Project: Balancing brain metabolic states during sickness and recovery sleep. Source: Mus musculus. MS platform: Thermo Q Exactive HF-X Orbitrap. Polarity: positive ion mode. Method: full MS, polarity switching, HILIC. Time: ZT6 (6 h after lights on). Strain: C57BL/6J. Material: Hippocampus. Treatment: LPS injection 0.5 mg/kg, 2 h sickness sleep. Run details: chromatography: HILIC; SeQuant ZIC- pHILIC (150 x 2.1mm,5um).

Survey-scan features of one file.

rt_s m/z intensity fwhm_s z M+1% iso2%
1160 200.2008 5.4e5 7 - - -
1160 249.1959 5.4e5 9 - - -
1160 172.1695 3.6e5 10 - - -
1160 186.1852 3.5e5 7 - - -
1161 647.4579 1.6e6 9 1 49 8
1161 219.0473 4.3e5 8 - - -
1161 236.0738 3.7e5 9 - - -
1162 191.1429 3.6e5 8 - - -
1163 144.9821 2.3e6 15 1 3 43
1163 250.9876 1.2e6 9 - - -
1163 122.0964 6.5e5 10 - - -
1163 268.0140 4.0e5 8 - - -
1163 311.1638 2.9e5 9 1 25 -
1167 114.0662 6.1e6 10 - - -
1167 128.1069 5.0e6 11 - - -
1168 135.1015 3.1e6 23 - - -
1169 195.1128 4.7e5 11 - - -
1171 136.0618 2.6e6 200 - - -
1174 194.0845 2.0e6 13 - - -
1177 239.1387 2.8e6 200 - - -
1190 902.8160 1.2e6 37 - - -
1190 202.1800 4.7e5 56 - - -
1190 876.8005 3.2e5 41 1 59 -
1194 104.0705 2.5e6 5 - - -
1195 85.0760 1.1e6 6 - - -
1195 903.8194 7.3e5 39 - - -
1198 239.1388 2.7e6 15 - - -
1201 114.0662 6.4e6 9 - - -
1207 128.1069 5.8e6 42 - - -
1210 124.0869 4.5e6 13 - - -
1213 239.1388 2.8e6 7 - - -
1213 194.0845 1.4e6 9 - - -
1215 128.1069 5.7e6 10 - - -
1229 239.1388 3.3e6 16 - - -
1233 124.0869 6.3e6 13 - - -
1238 239.1388 3.8e6 9 - - -
1244 85.0760 5.7e5 5 - - -
1244 112.0869 5.5e5 5 - - -
1246 115.0695 3.1e5 207 - - -
1252 85.0760 1.5e6 5 - - -
1252 103.0865 3.7e5 3 - - -
1255 104.1069 6.4e5 47 - - -
1264 217.1070 2.2e6 43 - - -
1264 85.0760 1.7e6 6 - - -
1264 112.0869 9.9e5 5 - - -
1264 110.0713 9.4e5 5 - - -
1264 103.0866 6.5e5 5 - - -
1264 122.0713 6.2e5 5 - - -
1264 97.0760 5.5e5 5 - - -
1264 137.0822 3.6e5 8 - - -
1264 136.0870 3.2e5 5 - - -
1271 239.1388 4.5e6 33 - - -
1278 85.0760 1.3e6 5 - - -
1278 103.0866 4.4e5 6 - - -
1278 76.0393 3.0e5 5 - - -
1286 239.1388 4.5e6 10 - - -
1287 85.0759 8.7e5 5 - - -
1287 112.0868 8.0e5 5 - - -
1287 110.0712 5.0e5 5 - - -
1287 97.0760 4.4e5 6 - - -
1287 103.0865 3.2e5 8 - - -
1292 104.0705 2.6e6 72 - - -
1307 114.0662 6.1e6 6 - - -
1310 85.0760 6.9e5 7 - - -
1310 112.0869 6.5e5 7 - - -
1311 98.0712 1.0e6 7 - - -
1311 110.0713 4.6e5 7 - - -
1311 122.0712 3.9e5 7 - - -
1311 140.0818 3.5e5 10 - - -
1313 114.0662 5.9e6 9 - - -
1316 194.0845 1.7e6 98 - - -
1317 239.1388 4.8e6 30 - - -
1320 239.1388 4.8e6 17 - - -
1323 194.0845 1.8e6 11 - - -
1326 130.0498 1.6e6 121 - - -
1331 217.1069 2.3e6 50 - - -
1331 98.0712 1.4e6 5 - - -
1331 85.0760 9.9e5 5 - - -
1331 112.0868 6.9e5 5 - - -
1331 110.0712 6.8e5 5 - - -
1331 122.0712 5.0e5 5 - - -
1331 125.0821 3.4e5 5 - - -
1332 171.1127 3.3e6 78 - - -
1333 104.0705 3.0e6 41 - - -
1333 194.0845 1.9e6 7 - - -
1337 85.0759 3.1e6 5 - - -
1337 110.0712 6.5e5 5 - - -
1337 97.0760 4.1e5 7 - - -
1337 76.0392 3.9e5 7 - - -
1340 194.0844 2.0e6 6 - - -
1342 114.0662 5.7e6 19 - - -
1344 194.0845 2.1e6 8 - - -
1351 85.0760 1.5e6 5 - - -
1351 103.0866 3.5e5 6 - - -
1357 239.1388 4.8e6 30 - - -
1357 104.0705 3.5e6 30 - - -
1357 194.0844 2.0e6 13 - - -
1359 114.0661 5.6e6 10 - - -
1360 100.0756 8.9e5 381 - - -
1366 177.0545 1.7e6 442 - - -
1367 136.0215 1.3e6 129 - - -
1373 114.0662 5.3e6 14 - - -
1373 194.0845 2.3e6 17 - - -
1373 112.0869 4.9e5 11 - - -
1375 239.1388 4.7e6 27 - - -
1376 98.0712 1.2e6 8 - - -
1380 85.0759 7.9e5 5 - - -
1380 110.0712 5.0e5 5 - - -
1380 122.0712 3.2e5 11 - - -
1385 124.0968 1.3e6 6 - - -
1390 104.0705 3.7e6 27 - - -
1390 85.0760 1.5e6 5 - - -
1390 103.0865 4.0e5 6 - - -
1390 76.0392 3.1e5 5 - - -
1391 98.0712 9.2e5 7 - - -
1391 110.0712 4.2e5 6 - - -
1397 104.0705 3.8e6 11 - - -
1397 135.1015 3.7e6 312 - - -
1398 239.1388 4.6e6 16 - - -
1403 114.0662 5.5e6 34 - - -
1403 171.1127 4.0e6 65 - - -
1403 194.0845 2.7e6 22 - - -
1403 98.0712 1.2e6 5 - - -
1403 112.0868 8.8e5 5 - - -
1403 85.0760 7.8e5 6 - - -
1403 122.0712 5.9e5 5 - - -
1403 110.0712 5.5e5 5 - - -
1403 97.0760 5.2e5 5 - - -
1403 140.0818 5.0e5 5 - - -
1403 137.0822 3.4e5 8 - - -
1403 136.0868 2.9e5 5 - - -
1405 124.0969 1.5e6 6 - - -
1409 112.0869 9.7e5 7 - - -
1409 97.0760 5.8e5 5 - - -
1409 122.0712 4.2e5 11 - - -
1412 85.0760 1.3e6 9 - - -
1412 103.0866 5.1e5 9 - - -
1413 217.1069 2.5e6 150 - - -
1416 239.1388 4.8e6 26 - - -
1420 98.0713 1.2e6 15 - - -
1420 73.0760 7.7e5 5 - - -
1421 154.9901 3.9e5 7 - - -
1424 104.0705 4.3e6 22 - - -
1425 85.0760 1.3e6 5 - - -
1425 110.0712 6.3e5 5 - - -
1425 103.0865 2.9e5 5 - - -
1430 114.0661 4.8e6 5 - - -
1430 104.0705 4.3e6 9 - - -
1430 194.0845 3.1e6 26 - - -
1430 118.0862 2.1e6 66 - - -
1431 171.1127 4.3e6 31 - - -
1435 114.0662 4.7e6 8 - - -
1437 171.1127 4.6e6 5 - - -
1437 104.0705 4.5e6 17 - - -
1437 194.0844 3.2e6 6 - - -
1441 114.0662 4.7e6 17 - - -
1452 239.1387 4.6e6 23 - - -
1453 194.0844 3.4e6 17 - - -
1453 132.1018 1.5e6 103 - - -
1453 124.0969 1.3e6 6 - - -
1456 104.0705 4.6e6 6 - - -
1456 171.1127 4.6e6 18 - - -
1456 125.0709 4.0e6 274 - - -
1459 98.0712 7.1e5 6 - - -
1460 137.0821 3.1e5 5 - - -
1461 114.0662 4.7e6 7 - - -
1465 239.1388 4.5e6 9 - - -
1465 114.0662 4.3e6 8 - - -
1467 85.0759 1.4e6 5 - - -
1467 103.0865 5.0e5 9 - - -
1468 104.0705 4.8e6 11 - - -
1468 118.0861 3.6e6 40 - - -
1468 190.1073 1.6e6 111 - - -
1472 124.0969 1.5e6 6 - - -
1487 104.0705 4.9e6 19 - - -
1487 130.1590 2.8e6 155 - - -
1487 85.0760 2.1e6 5 - - -
1487 112.0869 7.1e5 7 - - -
1487 103.0865 6.3e5 6 - - -
1488 114.0662 4.7e6 18 - - -
1488 154.9902 4.9e5 10 - - -
1489 118.0862 3.5e6 19 - - -
1496 217.1069 2.5e6 33 - - -
1497 104.0705 5.4e6 15 - - -
1497 171.1127 4.8e6 46 - - -
1497 239.1388 4.6e6 13 - - -
1497 114.0662 4.3e6 13 - - -
1497 194.0845 4.0e6 46 - - -
1497 118.0862 3.6e6 13 - - -
1501 85.0760 3.7e6 6 - - -
1501 130.1590 3.1e6 8 - - -
1501 103.0866 9.9e5 6 - - -
1501 101.0345 3.6e5 5 - - -
1503 98.0712 2.0e6 6 - - -
1503 112.0868 1.1e6 6 - - -
1503 140.0818 1.0e6 5 - - -
1503 110.0712 7.7e5 7 - - -
1503 137.0821 6.6e5 6 - - -
1503 122.0712 5.6e5 7 - - -
1503 123.0665 4.8e5 5 - - -
1503 97.0760 4.5e5 7 - - -
1503 126.0661 4.4e5 5 - - -
1503 165.0770 3.9e5 8 - - -
1503 138.0661 3.6e5 5 - - -
1503 152.0817 3.6e5 5 - - -
1503 136.0869 3.3e5 6 - - -
1503 155.0926 3.2e5 5 - - -
1507 190.1073 1.9e6 47 - - -
1508 124.0969 1.4e6 6 - - -
1509 130.1590 3.1e6 14 - - -
1509 85.0760 3.0e6 5 - - -
1509 110.0713 6.9e5 5 - - -
1509 84.0556 6.5e5 5 - - -
1510 114.0662 4.2e6 24 - - -
1513 85.0760 3.3e6 5 - - -
1513 98.0712 1.2e6 5 - - -
1513 110.0712 6.7e5 5 - - -
1513 112.0869 6.5e5 5 - - -
1513 140.0818 6.1e5 5 - - -
1513 87.0553 3.6e5 5 - - -
1520 104.0705 5.4e6 13 - - -
1520 239.1387 4.4e6 18 - - -
1520 118.0862 3.6e6 24 - - -
1523 171.1127 4.8e6 10 - - -
1529 114.0661 3.8e6 5 - - -
1529 130.1590 3.5e6 15 - - -
1529 132.1018 1.3e6 8 - - -
1532 217.1069 2.3e6 11 - - -
1535 85.0760 1.7e6 3 - - -
1535 98.0712 8.0e5 8 - - -
1535 110.0712 4.7e5 5 - - -
1536 171.1127 5.0e6 11 - - -
1536 194.0845 4.2e6 7 - - -
1536 125.0709 4.1e6 35 - - -
1536 118.0861 3.7e6 11 - - -
1542 239.1387 4.6e6 14 - - -
1542 130.1590 4.0e6 11 - - -
1542 132.1018 1.4e6 14 - - -
1545 98.0712 9.7e5 6 - - -
1545 112.0868 6.6e5 7 - - -
1547 114.0662 4.1e6 14 - - -
1547 85.0760 1.3e6 5 - - -
1548 86.0600 1.0e6 29 - - -
1550 104.0705 6.2e6 24 - - -
1551 171.1127 5.4e6 18 - - -
1551 239.1387 4.6e6 11 - - -
1551 194.0844 4.5e6 18 - - -
1551 118.0861 4.1e6 18 - - -
1551 85.0759 1.8e6 5 - - -
1551 98.0712 1.6e6 5 - - -
1551 112.0868 1.0e6 5 - - -
1551 110.0712 6.9e5 5 - - -
1551 97.0760 5.7e5 5 - - -
1551 122.0712 5.0e5 5 - - -
1551 103.0865 4.5e5 5 - - -
1556 114.0661 3.7e6 5 - - -
1557 85.0759 1.8e6 5 - - -
1557 103.0865 5.2e5 5 - - -
